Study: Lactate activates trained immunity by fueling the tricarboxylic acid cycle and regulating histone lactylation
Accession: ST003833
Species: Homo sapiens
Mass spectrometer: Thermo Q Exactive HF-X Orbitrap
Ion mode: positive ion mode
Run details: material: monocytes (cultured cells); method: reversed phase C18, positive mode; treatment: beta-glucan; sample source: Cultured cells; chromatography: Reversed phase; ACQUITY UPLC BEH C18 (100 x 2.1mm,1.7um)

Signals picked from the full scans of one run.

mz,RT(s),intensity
862.2617,424,1.5e4
917.5059,424,7.5e3
1038.2999,424,6.7e3
894.8750,424,3.3e4
1038.5506,424,7.0e3
862.9862,424,7.0e3
795.5866,425,8.2e3
927.2733,425,6.7e3
1023.4968,425,6.3e3
862.8632,425,6.2e3
1038.8024,425,7.8e3
831.0413,425,1.1e4
927.4740,425,8.0e3
918.2571,425,7.2e3
1018.7784,425,7.0e3
1024.1638,425,6.5e3
862.6630,426,9.0e3
746.2174,427,1.4e4
728.3971,427,1.1e4
649.8712,427,9.5e3
905.2470,427,8.9e3
745.7303,427,7.9e3
1039.3030,427,7.4e3
1018.6541,427,7.3e3
917.7559,427,7.2e3
918.0071,427,7.0e3
935.9806,427,6.1e3
894.6748,427,2.5e4
648.3507,427,1.8e4
1018.4042,427,1.3e4
796.4028,427,9.5e3
831.2426,427,6.9e3
682.2999,428,1.4e4
905.3595,428,1.2e4
766.5359,429,9.2e3
679.3383,429,7.9e3
647.1496,429,8.0e3
968.2431,430,6.1e3
764.5217,430,7.4e4
748.5266,430,5.3e4
790.5377,430,4.8e4
671.0386,430,4.0e4
895.0763,430,3.0e4
895.2780,430,2.0e4
788.5217,430,1.8e4
775.5460,430,1.7e4
910.7803,430,1.5e4
746.7188,430,1.3e4
664.3459,430,1.2e4
752.5587,430,1.1e4
831.4410,430,1.1e4
745.8967,430,1.0e4
1018.2785,430,9.3e3
808.6854,430,9.3e3
964.9022,430,9.1e3
744.5542,430,7.8e3
649.3541,430,7.6e3
808.4421,430,7.0e3
819.9392,430,6.9e3
867.6252,430,6.5e3
647.3505,430,8.6e3
950.1597,430,8.5e3
826.0595,430,7.7e3
712.7140,430,7.6e3
906.8015,430,7.1e3
746.1332,430,7.1e3
808.4098,431,8.0e3
997.5202,431,6.7e3
1018.1527,431,6.4e3
641.8192,431,1.4e4
656.1973,432,7.8e3
648.0745,432,1.3e4
661.1529,432,1.2e4
895.1595,432,8.7e3
993.8570,432,8.3e3
647.8238,432,7.2e3
864.0963,432,7.1e3
746.6343,433,1.6e4
934.1258,433,1.6e4
831.1051,433,6.1e3
902.9500,433,1.0e4
1010.1826,433,6.9e3
899.7955,433,8.9e3
762.4198,433,6.3e3
780.9823,433,6.1e3
684.3157,434,1.8e4
660.3161,434,1.6e4
863.7633,434,7.0e3
772.5270,434,6.7e3
722.1601,434,6.5e3
880.6898,434,1.6e4
966.0722,434,1.2e4
902.4479,434,1.2e4
959.5160,434,1.0e4
902.1978,434,9.7e3
722.3607,434,9.4e3
901.6673,434,8.4e3
831.7737,434,6.7e3
895.8601,434,6.2e3
895.2575,435,1.3e4
